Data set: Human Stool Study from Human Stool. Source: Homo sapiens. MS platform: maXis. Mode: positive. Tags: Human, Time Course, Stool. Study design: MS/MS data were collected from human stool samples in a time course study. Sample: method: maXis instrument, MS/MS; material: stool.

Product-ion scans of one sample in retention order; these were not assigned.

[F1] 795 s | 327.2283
327.2304, 100; 256.2610, 50; 236.8966, 19; 325.2107, 18; 247.2355, 18; 285.2755, 17; 102.0921, 17; 241.0063, 13; 257.0235, 12; 228.9172, 12; 203.8871, 12; 124.0874, 11; 79.0343, 11; 130.9638, 11; 165.1140, 11; 139.1121, 11; 160.1432, 11; 135.1412, 11

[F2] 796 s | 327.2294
327.2296, 100; 256.2637, 22; 220.8633, 22; 243.0908, 11; 245.8833, 11; 285.2821, 11; 228.8963, 9; 325.2156, 9; 229.0888, 8; 266.1259, 8; 215.8855, 8; 219.0944, 8; 284.2918, 8; 167.1375, 8; 223.8629, 8; 259.0896, 8; 111.1175, 8; 233.9005, 8

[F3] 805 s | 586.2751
299.1380, 100; 301.1541, 36; 300.1447, 21; 286.1326, 15; 288.1444, 13; 302.1610, 9; 273.1531, 8; 159.1190, 7; 289.1488, 7; 199.1205, 6; 171.1205, 6; 241.1581, 6; 584.4249, 6; 264.2701, 5; 266.1411, 5; 166.0966, 5; 104.8675, 5; 429.3222, 5

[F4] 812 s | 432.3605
191.1071, 100; 151.0770, 49; 164.0838, 39; 189.0911, 27; 149.0224, 25; 192.1082, 25; 205.1191, 17; 152.0844, 16; 165.0885, 16; 206.1260, 15; 283.1302, 14; 415.3490, 12; 147.0795, 11; 188.9950, 11; 103.0516, 11; 161.0983, 10; 175.1207, 10; 160.0706, 10

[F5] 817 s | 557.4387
557.4374, 100; 555.3967, 15; 362.2578, 7; 284.3039, 6; 424.7663, 6; 389.2643, 6; 227.2214, 5; 272.3181, 5; 541.4455, 5; 133.0857, 5; 273.0764, 5; 535.1826, 5; 230.1492, 5; 237.1341, 5; 537.5432, 5; 361.3164, 5; 498.3344, 5; 555.5522, 5

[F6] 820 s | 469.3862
469.3865, 100; 172.9939, 3; 185.0128, 3; 199.0559, 3; 466.5404, 3; 124.0870, 2; 128.0213, 2; 194.9936, 2; 134.9821, 2; 340.1558, 2; 195.1407, 2; 151.1133, 2; 223.1441, 2; 327.9673, 2; 429.3262, 2; 110.1056, 2; 167.0252, 2; 226.0276, 2

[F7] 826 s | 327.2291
327.2290, 100; 215.8869, 19; 117.9743, 18; 220.8706, 17; 192.8733, 16; 217.8858, 16; 115.9661, 14; 325.2103, 13; 96.0927, 12; 263.8854, 12; 256.8838, 12; 163.1533, 11; 117.0703, 11; 199.8952, 11; 263.1046, 11; 151.1376, 11; 288.0376, 10; 311.1469, 10

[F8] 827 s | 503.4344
503.4370, 100; 501.4221, 13; 501.3479, 12; 55.0526, 11; 455.2498, 10; 167.0893, 9; 203.1402, 8; 254.9978, 8; 310.2605, 8; 401.3422, 8; 291.1225, 8; 187.1197, 8; 236.9628, 7; 424.0866, 7; 310.7404, 7; 361.3807, 7; 415.1247, 7; 245.2123, 7

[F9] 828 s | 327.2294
327.2300, 100; 233.8987, 25; 230.8719, 22; 231.8794, 16; 215.8879, 16; 220.8690, 13; 102.0914, 13; 325.2139, 12; 284.2835, 11; 186.2233, 10; 155.0854, 10; 285.2346, 9; 116.1132, 9; 161.1337, 9; 150.1400, 9; 101.0217, 9; 163.1561, 9; 214.2553, 9

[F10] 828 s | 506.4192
503.4348, 100; 504.4352, 54; 137.0625, 27; 383.3267, 24; 504.5179, 24; 119.0856, 21; 503.4939, 20; 239.0514, 18; 443.3568, 17; 95.1035, 16; 329.1816, 16; 173.1168, 15; 205.1225, 15; 384.3371, 15; 383.1318, 14; 328.6697, 14; 94.0211, 14; 434.3866, 14

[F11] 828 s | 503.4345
503.4354, 100; 383.3334, 13; 187.1088, 11; 347.1698, 11; 173.1037, 10; 401.3409, 9; 487.4306, 9; 387.2946, 9; 501.4124, 9; 203.1440, 9; 214.1739, 9; 327.2694, 9; 335.2866, 9; 440.0975, 8; 441.8340, 8; 160.0732, 8; 487.3824, 8; 110.0765, 8

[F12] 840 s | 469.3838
469.3828, 100; 466.5446, 20; 467.2370, 15; 467.3814, 14; 467.5256, 14; 427.3554, 13; 197.0166, 13; 233.1928, 12; 230.0256, 12; 125.1320, 12; 201.0153, 11; 375.8517, 11; 188.0397, 11; 215.2613, 11; 157.0121, 10; 199.0811, 10; 110.1202, 10; 195.0740, 10

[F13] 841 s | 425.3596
425.3607, 100; 109.1012, 36; 127.1188, 20; 187.0190, 16; 123.1178, 16; 107.0835, 15; 203.0298, 15; 269.1985, 15; 165.0921, 14; 169.1384, 14; 211.0666, 14; 331.2584, 14; 357.8037, 13; 191.0390, 13; 191.0638, 13; 217.0633, 13; 163.1474, 13; 256.1324, 13

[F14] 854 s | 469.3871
469.3835, 100; 466.5346, 20; 467.3230, 19; 467.5504, 16; 424.4470, 15; 303.2941, 15; 339.1848, 15; 184.8888, 14; 337.1743, 14; 214.2668, 13; 192.9946, 12; 149.1308, 12; 467.2586, 12; 109.1005, 11; 185.8925, 11; 365.2035, 11; 288.1254, 11; 397.2346, 11

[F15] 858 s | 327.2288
327.2288, 100; 245.8760, 25; 228.8916, 22; 215.8923, 21; 210.8911, 21; 325.2183, 21; 261.8949, 20; 231.8786, 20; 217.8802, 18; 115.9623, 17; 220.8669, 17; 235.8993, 17; 233.8615, 15; 202.0454, 15; 263.8889, 15; 152.0408, 14; 325.2837, 14; 280.9070, 14

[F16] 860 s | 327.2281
327.2295, 100; 233.8976, 36; 215.8912, 30; 243.8844, 22; 220.8689, 19; 115.9638, 19; 210.8851, 19; 98.9612, 18; 238.8741, 17; 245.8773, 17; 256.2633, 16; 192.8742, 15; 217.8850, 15; 150.0351, 13; 325.2127, 12; 147.1252, 11; 231.1545, 11; 285.1873, 11

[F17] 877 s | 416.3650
151.0756, 100; 191.1069, 27; 150.0676, 26; 416.3632, 20; 152.0802, 17; 177.0905, 7; 205.1215, 6; 164.0811, 5; 123.0845, 4; 173.0976, 4; 206.1306, 4; 95.0875, 4; 122.0691, 4; 138.0711, 4; 192.1064, 4; 150.0919, 3; 305.2391, 3; 163.0769, 3

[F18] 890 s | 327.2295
327.2312, 100; 194.8658, 18; 233.8965, 18; 210.8847, 17; 232.8582, 16; 230.8589, 15; 325.3302, 15; 220.8658, 14; 222.8703, 14; 325.2155, 14; 217.8875, 13; 126.9677, 13; 121.1103, 12; 261.8942, 12; 216.8847, 12; 219.1093, 12; 257.8926, 12; 202.1386, 11

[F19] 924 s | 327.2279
327.2282, 100; 233.8981, 32; 238.8831, 23; 325.2177, 22; 192.8725, 22; 99.9537, 21; 257.9071, 18; 243.8788, 16; 325.3302, 15; 115.9632, 15; 281.1934, 15; 118.9641, 15; 220.8696, 15; 128.9667, 15; 217.9838, 14; 247.2211, 14; 239.2971, 14; 98.9594, 14

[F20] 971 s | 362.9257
158.9632, 100; 226.9531, 51; 90.9792, 17; 203.1146, 9; 173.1322, 8; 159.1312, 8; 240.0878, 8; 347.0937, 8; 146.1575, 8; 163.1533, 7; 165.1295, 7; 252.2405, 7; 275.1694, 7; 210.0972, 7; 268.3016, 7; 163.1126, 7; 258.2265, 7; 184.8883, 7

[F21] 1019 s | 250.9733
115.9599, 100; 133.9702, 41; 113.9667, 28; 167.9218, 12; 98.9882, 12; 118.0055, 12; 224.9305, 11; 160.0479, 10; 184.9559, 10; 152.9133, 10; 232.8864, 10; 116.9672, 9; 211.8566, 9; 142.0227, 9; 198.8287, 9; 193.0995, 9; 146.9902, 9; 172.9205, 9

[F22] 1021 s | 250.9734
115.9609, 100; 133.9721, 38; 198.9246, 18; 168.9237, 16; 113.9674, 15; 152.9483, 13; 120.9648, 11; 190.9317, 10; 177.9145, 9; 180.0899, 9; 223.9463, 9; 186.1066, 9; 180.9162, 9; 163.0314, 9; 115.9845, 8; 123.9828, 8; 190.0840, 8; 168.9475, 8
